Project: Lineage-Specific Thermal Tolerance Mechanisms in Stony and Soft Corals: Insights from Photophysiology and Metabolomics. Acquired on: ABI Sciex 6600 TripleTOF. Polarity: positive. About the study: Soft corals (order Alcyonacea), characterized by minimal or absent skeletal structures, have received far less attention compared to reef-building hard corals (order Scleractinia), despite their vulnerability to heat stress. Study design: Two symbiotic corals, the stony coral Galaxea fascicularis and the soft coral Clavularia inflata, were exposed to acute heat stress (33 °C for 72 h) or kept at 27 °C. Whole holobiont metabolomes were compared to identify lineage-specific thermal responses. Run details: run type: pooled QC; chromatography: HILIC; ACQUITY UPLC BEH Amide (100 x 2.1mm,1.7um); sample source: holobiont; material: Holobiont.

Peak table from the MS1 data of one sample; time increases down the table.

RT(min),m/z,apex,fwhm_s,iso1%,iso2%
3.96,162.055,1.2e6,12,-,-
3.97,415.171,1.3e7,11,21,-
3.97,400.171,7.3e6,9,18,-
3.97,414.187,4.2e6,12,-,-
3.97,275.124,2.7e6,7,-,-
3.97,370.161,2.5e6,11,-,-
3.97,382.161,1.1e6,9,-,-
3.97,410.156,1.0e6,22,-,-
3.99,290.171,8.3e6,3,15,-
3.99,387.123,8.1e6,3,-,-
3.99,190.051,6.1e6,4,-,-
3.99,206.025,3.0e6,4,-,-
3.99,242.117,1.7e6,4,-,-
3.99,226.122,1.1e6,3,-,-
4.00,236.035,1.3e7,4,6,10
4.00,384.177,1.1e7,10,19,-
4.00,256.133,7.5e6,3,-,-
4.00,429.187,5.8e6,11,23,-
4.00,433.108,3.2e6,3,-,-
4.00,355.152,3.1e6,4,-,-
4.00,377.135,2.6e6,3,-,-
4.00,321.097,2.3e6,5,-,-
4.00,321.156,2.1e6,11,-,-
4.00,199.078,1.6e6,3,-,-
4.00,424.171,1.5e6,27,-,-
4.00,280.070,1.5e6,5,-,-
4.00,337.074,1.4e6,4,-,-
4.00,229.129,1.0e6,5,-,-
4.01,414.202,1.1e7,3,-,-
4.01,433.182,9.1e6,8,20,-
4.01,351.301,5.2e6,4,24,-
4.01,180.063,4.1e6,4,-,-
4.01,374.203,3.6e6,3,-,-
4.01,150.077,3.5e6,5,-,-
4.01,218.127,3.0e6,3,-,-
4.01,464.166,2.4e6,19,-,-
4.01,298.080,2.3e6,4,-,-
4.01,296.048,2.0e6,4,-,-
4.01,216.134,1.2e6,5,-,-
4.01,196.037,1.1e6,3,-,-
4.01,450.151,1.1e6,8,-,-
4.02,144.066,1.2e7,17,8,-
4.02,447.197,5.7e6,19,18,-
4.02,412.353,4.6e6,4,21,-
4.02,239.114,3.3e6,3,-,-
4.02,402.249,1.7e6,3,-,-
4.02,200.103,1.2e6,3,-,-
4.02,796.621,1.0e6,9,-,-
4.04,83.060,7.5e6,12,-,-
4.04,367.212,5.6e6,5,-,-
4.04,144.102,1.5e6,4,-,-
4.04,325.187,1.2e6,4,-,-
4.05,112.087,6.6e6,3,-,-
4.05,303.166,3.0e6,5,-,-
4.06,114.103,1.0e7,2,6,-
4.06,70.065,5.9e6,3,-,-
4.06,380.363,2.1e6,13,24,-
4.06,192.102,1.3e6,3,-,-
4.07,171.137,1.2e7,4,8,-
4.07,327.214,1.0e7,4,15,-
4.07,111.092,4.5e6,5,-,-
4.07,126.103,3.8e6,4,-,-
4.07,100.076,3.7e6,9,-,-
4.07,144.127,3.3e6,4,-,-
4.07,313.198,2.3e6,4,-,-
4.07,343.245,2.2e6,4,-,-
4.07,72.081,1.5e6,8,-,-
4.07,130.086,1.1e6,5,-,-
4.08,279.134,1.2e6,3,-,-
4.08,324.239,1.2e6,5,-,-
4.09,176.092,4.9e6,10,-,-
4.09,112.076,1.6e6,7,-,-
4.10,168.125,1.3e6,7,-,-
4.12,83.060,7.9e6,21,-,-
4.12,114.091,1.6e6,11,-,-
4.12,175.050,1.4e6,16,-,-
4.12,227.139,1.0e6,17,-,-
4.13,181.097,6.3e6,3,-,-
4.13,98.071,6.1e6,29,-,-
4.13,112.051,2.2e6,18,-,-
4.13,216.098,2.1e6,11,-,-
4.15,93.037,1.4e7,5,4,5
4.16,508.193,8.5e6,3,-,-
4.16,790.314,6.1e6,3,34,-
4.16,522.208,5.6e6,3,25,-
4.16,797.308,4.4e6,3,31,-
4.16,672.261,3.9e6,3,-,-
4.16,804.330,3.6e6,3,38,-
4.16,633.241,3.5e6,4,29,-
4.16,384.148,3.4e6,3,-,-
4.16,351.119,3.1e6,4,-,-
4.16,811.325,3.0e6,4,-,-
4.16,558.229,2.9e6,22,27,-
4.16,214.191,2.7e6,4,-,-
4.16,654.251,2.6e6,3,-,-
4.16,640.235,2.5e6,7,40,-
4.16,674.365,2.4e6,5,-,-
4.16,410.233,2.3e6,4,-,-
4.16,686.277,2.2e6,4,-,-
4.16,660.252,2.2e6,7,37,-
4.16,658.245,2.2e6,3,-,-
4.16,674.269,2.1e6,7,-,-
4.16,635.256,2.1e6,7,-,-
4.16,418.182,2.0e6,3,-,-
4.16,543.231,1.9e6,3,-,-
4.16,647.257,1.9e6,5,-,-
4.16,783.293,1.7e6,3,-,-
4.16,572.245,1.7e6,15,31,-
4.16,526.202,1.7e6,22,-,-
4.16,812.310,1.7e6,5,-,-
4.16,579.307,1.5e6,4,-,-
4.16,525.219,1.5e6,10,-,-
4.16,922.357,1.5e6,3,-,-
4.16,765.282,1.5e6,3,-,-
4.16,936.371,1.4e6,4,-,-
4.16,779.299,1.3e6,4,-,-
4.16,505.291,1.2e6,5,-,-
4.16,649.272,1.2e6,5,63,-
4.16,597.317,1.1e6,4,-,-
4.16,428.243,1.1e6,8,-,-
4.16,277.082,1.0e6,7,-,-
4.17,540.219,1.5e7,9,28,5
4.17,549.219,6.9e6,18,30,-
4.17,554.235,6.8e6,14,29,-
4.17,535.204,3.2e6,23,29,-
4.17,651.250,3.1e6,7,44,-
4.17,337.103,3.0e6,3,-,-
4.17,297.185,2.8e6,13,23,-
4.17,437.324,2.2e6,4,-,-
4.17,275.123,1.8e6,3,-,-
4.17,687.248,1.7e6,16,-,-
4.17,562.201,1.7e6,16,-,-
4.17,279.098,1.4e6,7,-,-
4.17,315.195,1.2e6,12,-,-
4.17,365.134,1.2e6,3,-,-
4.17,274.274,1.1e6,10,-,-
4.17,701.264,1.1e6,17,-,-
4.17,298.274,1.0e6,7,-,-
4.17,439.111,1.0e6,7,-,-
4.18,98.097,5.3e6,5,-,-
4.18,196.094,2.8e6,4,-,-
4.18,225.207,2.0e6,13,-,-
4.18,166.055,1.7e6,52,-,-
4.19,176.103,5.9e6,3,-,-
4.19,239.114,9.9e5,3,-,-
4.21,259.202,6.4e6,3,15,-
4.21,215.103,4.4e6,7,12,-
4.22,111.067,3.5e6,46,-,-
4.22,176.128,1.8e6,3,-,-
4.22,244.155,9.9e5,4,-,-
4.24,226.144,2.0e6,4,-,-
4.26,282.014,7.7e6,25,18,17
4.26,234.149,7.6e6,4,14,-
4.26,307.063,3.8e6,22,-,-
4.26,112.062,3.3e6,24,-,-
4.26,266.036,2.9e6,22,26,27
4.26,256.965,1.7e6,18,-,-
4.26,203.103,1.2e6,17,-,-
4.26,156.102,1.2e6,6,-,-
4.27,98.975,1.1e7,30,-,-
4.27,284.046,4.3e6,27,26,-
4.27,96.056,3.7e6,39,-,-
4.27,323.040,2.4e6,24,20,-
4.27,300.024,1.9e6,20,-,-
4.29,85.029,5.9e6,3,-,-
4.29,173.081,4.3e6,4,-,-
4.30,167.085,1.1e7,3,11,-
4.30,233.152,1.4e6,3,-,-
4.31,98.097,1.3e7,5,7,-
4.31,254.161,1.1e7,3,-,-
4.31,182.079,5.5e6,4,-,-
4.31,319.186,4.7e6,3,-,-
4.31,114.103,3.2e6,3,-,-
4.31,161.094,3.1e6,4,-,-
4.31,396.358,2.8e6,7,29,-
4.31,204.079,2.5e6,3,-,-
4.31,82.065,2.4e6,7,-,-
4.31,73.076,1.6e6,12,-,-
4.31,198.053,1.4e6,4,-,-
4.31,83.073,1.4e6,4,-,-
4.32,155.082,1.4e7,4,8,-
4.32,100.051,2.7e6,177,-,-
4.32,278.106,1.4e6,5,-,-
4.32,393.297,1.2e6,3,-,-
4.33,74.096,6.8e6,3,-,-
4.33,118.086,5.2e6,10,-,-
4.36,168.069,3.1e6,5,-,-
4.37,123.040,1.9e6,11,-,-
4.37,202.046,1.5e6,4,-,-
4.37,317.019,1.1e6,9,-,-
4.38,206.077,1.8e6,73,-,-
4.39,159.115,6.8e6,5,-,-
4.39,256.086,3.6e6,5,-,-
4.39,196.073,3.6e6,4,-,-
4.39,112.112,3.5e6,5,-,-
4.39,102.055,2.2e6,5,-,-
4.39,74.071,1.7e6,4,-,-
4.39,337.210,1.4e6,3,-,-
4.39,166.086,1.3e6,7,-,-
4.39,199.039,1.2e6,30,-,-
4.39,281.135,1.2e6,3,-,-
4.39,258.119,1.1e6,3,-,-
4.39,72.044,1.0e6,4,-,-
4.40,287.208,5.2e6,3,-,-
4.40,240.108,4.8e6,5,-,-
4.40,160.046,3.3e6,30,19,-
4.40,140.107,2.0e6,5,-,-
4.40,216.171,1.6e6,3,-,-
4.40,255.091,1.6e6,4,-,-
4.41,258.014,1.6e6,29,-,-
4.41,120.081,1.2e6,8,-,-
4.41,289.151,1.1e6,5,-,-
4.42,130.098,1.2e7,5,7,-
4.42,94.065,3.0e6,7,-,-
4.42,70.065,1.4e6,5,-,-
4.43,83.060,6.9e6,6,-,-
4.43,97.076,3.9e6,7,-,-
4.43,213.146,1.1e6,3,-,-
4.45,124.087,3.4e6,5,-,-
4.45,220.129,2.8e6,5,-,-
4.46,98.071,5.3e6,8,-,-
4.46,330.130,3.2e6,3,-,-
4.46,125.082,2.7e6,17,-,-
4.48,297.185,2.0e6,2,-,-
4.48,166.055,2.0e6,29,-,-
4.48,195.124,1.9e6,4,-,-
4.49,98.975,1.2e7,7,-,-
4.49,141.066,9.8e6,4,5,-
4.49,115.087,2.4e6,4,-,-
4.49,230.150,9.9e5,3,-,-
4.50,104.107,7.8e6,6,-,-
4.50,154.084,1.3e6,3,-,-
4.50,272.113,1.1e6,11,-,-
4.50,159.016,9.8e5,17,-,-
4.51,275.196,1.2e7,3,18,-
4.51,297.178,3.2e6,2,-,-
4.51,301.212,2.6e6,5,-,-
4.51,202.155,2.6e6,5,-,-
4.51,273.192,1.5e6,5,-,-
4.52,182.058,1.1e7,4,-,-
4.52,226.092,1.0e7,4,15,15
4.52,242.070,8.7e6,4,11,-
4.52,145.099,6.4e6,5,-,-
4.52,267.119,2.1e6,4,-,-
4.52,244.103,1.9e6,3,-,-
4.52,384.082,1.8e6,4,-,-
4.52,325.152,1.6e6,3,-,-
4.52,102.055,1.5e6,5,-,-
4.52,368.104,1.4e6,3,-,-
4.52,298.223,1.0e6,3,-,-
4.53,98.975,1.3e7,3,-,-
4.53,140.068,5.9e6,4,-,-
4.53,84.081,5.0e6,5,-,-
4.53,200.077,4.1e6,4,16,17
4.53,216.054,3.8e6,3,-,-
4.53,77.042,2.9e6,4,-,-
4.53,235.165,2.7e6,3,-,-
4.53,156.042,1.6e6,4,-,-
4.53,257.147,1.6e6,3,-,-
4.54,383.145,6.4e6,9,-,-
4.54,397.160,4.6e6,6,-,-
4.54,400.171,2.5e6,9,23,-
4.54,414.187,2.4e6,3,-,-
4.54,423.138,1.8e6,5,-,-
4.54,412.353,1.6e6,5,-,-
4.54,437.153,1.3e6,7,-,-
4.54,351.118,1.3e6,4,-,-
4.54,282.191,1.2e6,7,-,-
4.54,139.018,1.1e6,28,-,-
4.55,183.061,9.1e6,28,-,-
4.55,116.107,3.1e6,4,-,-
4.55,256.965,2.9e6,22,-,-
4.55,262.038,2.6e6,6,-,-
4.55,338.968,1.3e6,26,-,-
4.55,182.066,1.0e6,23,-,-
4.56,130.086,1.4e7,4,7,-
4.56,83.060,4.5e6,7,-,-
4.56,200.026,1.8e6,28,-,-
4.56,340.988,1.7e6,21,-,-
4.56,82.998,9.9e5,19,-,-
4.58,167.048,1.3e7,75,-,-
4.58,240.003,5.4e6,23,16,12
4.58,146.081,4.8e6,4,-,-
4.58,125.025,4.6e6,55,-,-
4.58,242.036,3.2e6,22,-,-
4.58,197.992,2.9e6,29,-,-
4.58,223.041,2.8e6,31,-,-
4.58,97.076,2.8e6,13,-,-
4.58,104.101,2.2e6,5,-,-
4.58,180.978,2.2e6,27,-,-
4.58,176.092,1.7e6,7,-,-
4.58,78.037,1.6e6,3,-,-
4.58,424.025,1.5e6,19,-,-
4.58,184.045,1.2e6,27,-,-
4.58,382.015,1.2e6,22,-,-
4.58,267.049,1.2e6,24,-,-
4.59,158.012,1.1e7,29,-,-
4.59,166.051,9.2e6,28,13,-
4.59,104.102,5.4e6,5,-,-
4.59,126.022,5.2e6,32,-,-
4.59,307.062,4.4e6,20,33,29
4.59,265.052,4.3e6,22,-,-
4.59,323.040,3.4e6,19,-,-
4.59,247.201,2.3e6,6,-,-
4.59,281.030,2.2e6,25,23,-
4.59,240.987,1.6e6,21,26,-
4.59,104.098,1.1e6,3,-,-
4.59,298.978,1.1e6,26,-,-
4.59,101.008,1.0e6,43,-,-
4.60,284.046,5.3e6,20,32,29
4.60,143.036,4.4e6,28,-,-
4.60,266.036,3.5e6,20,27,-
4.60,97.991,2.5e6,38,-,-
4.60,398.977,2.0e6,21,25,20
4.60,258.998,1.6e6,20,-,-
4.60,116.986,1.5e6,24,-,-
4.60,274.975,1.4e6,21,-,-
4.60,239.019,1.1e6,29,-,-
4.60,255.981,1.1e6,26,-,-
4.60,224.025,9.9e5,17,-,-
4.61,282.014,1.1e7,22,19,16
4.61,297.991,5.0e6,22,-,-
4.61,300.024,2.8e6,22,19,18
4.61,143.995,1.8e6,26,-,-
4.61,382.999,1.6e6,22,34,-
4.61,185.059,1.4e6,25,-,-
4.62,98.975,1.4e7,7,-,-
4.62,322.990,2.6e6,28,26,-
4.62,440.003,1.8e6,24,-,-
4.62,283.000,1.1e6,16,-,-
4.62,185.021,1.1e6,26,-,-
4.63,266.053,1.1e6,25,-,-
4.63,86.097,1.1e6,23,-,-
4.64,105.104,4.0e6,11,-,-
4.64,297.185,1.2e6,12,-,-
4.64,152.071,1.0e6,3,-,-
4.66,179.005,1.1e7,4,-,-
4.66,182.079,4.3e6,4,-,-
4.66,142.086,3.3e6,4,-,-
4.66,242.087,2.8e6,4,-,-
4.66,258.065,2.1e6,4,-,-
4.66,263.196,1.6e6,3,-,-
4.66,104.115,1.5e6,11,-,-
4.67,104.112,6.9e6,7,-,-
4.67,160.104,1.7e6,6,-,-
4.69,98.096,1.6e6,5,-,-
4.71,272.197,2.2e6,3,-,-
4.73,228.079,1.1e6,3,-,-
4.74,148.097,3.2e6,7,-,-
4.76,405.150,2.2e6,5,22,-
4.77,98.975,8.4e6,3,-,-
4.77,177.066,2.5e6,8,-,-
4.77,144.066,1.3e6,6,-,-
4.78,115.087,8.6e6,5,6,-
4.78,99.055,4.6e6,26,-,-
4.78,97.076,4.0e6,6,-,-
4.78,221.124,3.7e6,4,-,-
4.78,184.058,2.1e6,9,-,-
4.78,85.040,1.3e6,26,-,-
4.78,206.113,1.1e6,3,-,-
4.78,272.164,1.1e6,4,-,-
4.80,83.060,7.0e6,11,-,-
4.80,204.123,3.6e6,3,-,-
4.80,125.082,2.8e6,7,-,-
4.80,220.129,2.0e6,5,-,-
4.80,112.087,1.6e6,9,-,-
4.80,169.061,1.4e6,3,-,-
4.80,192.123,1.0e6,7,-,-
4.81,398.374,1.4e6,12,-,-
4.82,219.145,3.5e6,3,-,-
4.82,155.129,1.3e6,5,-,-
4.82,201.123,1.1e6,3,-,-
4.82,107.053,1.1e6,4,-,-
4.83,160.062,1.2e6,3,-,-
4.84,190.107,4.6e6,3,-,-
4.84,303.191,1.7e6,3,-,-
4.85,500.245,1.2e7,3,35,-
4.85,242.161,1.9e6,3,-,-
4.85,358.146,1.4e6,3,-,-
4.86,516.223,3.8e6,3,-,-
4.87,489.260,3.6e6,3,-,-
4.88,242.087,1.4e7,7,12,17
4.88,258.615,1.4e7,5,28,-
4.88,258.065,1.2e7,6,-,-
4.88,417.154,6.5e6,6,-,-
4.88,260.098,5.5e6,5,-,-
4.88,497.249,4.9e6,4,58,-
4.88,299.091,4.0e6,6,-,-
4.88,560.267,3.9e6,5,-,-
4.88,142.086,2.9e6,5,-,-
4.88,648.851,2.7e6,3,-,-
4.88,82.065,2.4e6,4,-,-
4.88,79.797,1.8e6,3,-,-
4.89,409.716,8.7e6,5,42,-
4.89,102.055,8.7e6,9,-,-
4.89,283.114,5.0e6,6,-,-
4.89,796.454,4.9e6,3,-,-
4.89,417.704,3.7e6,4,-,-
4.89,251.625,3.4e6,3,-,-
4.89,576.794,3.2e6,3,91,-
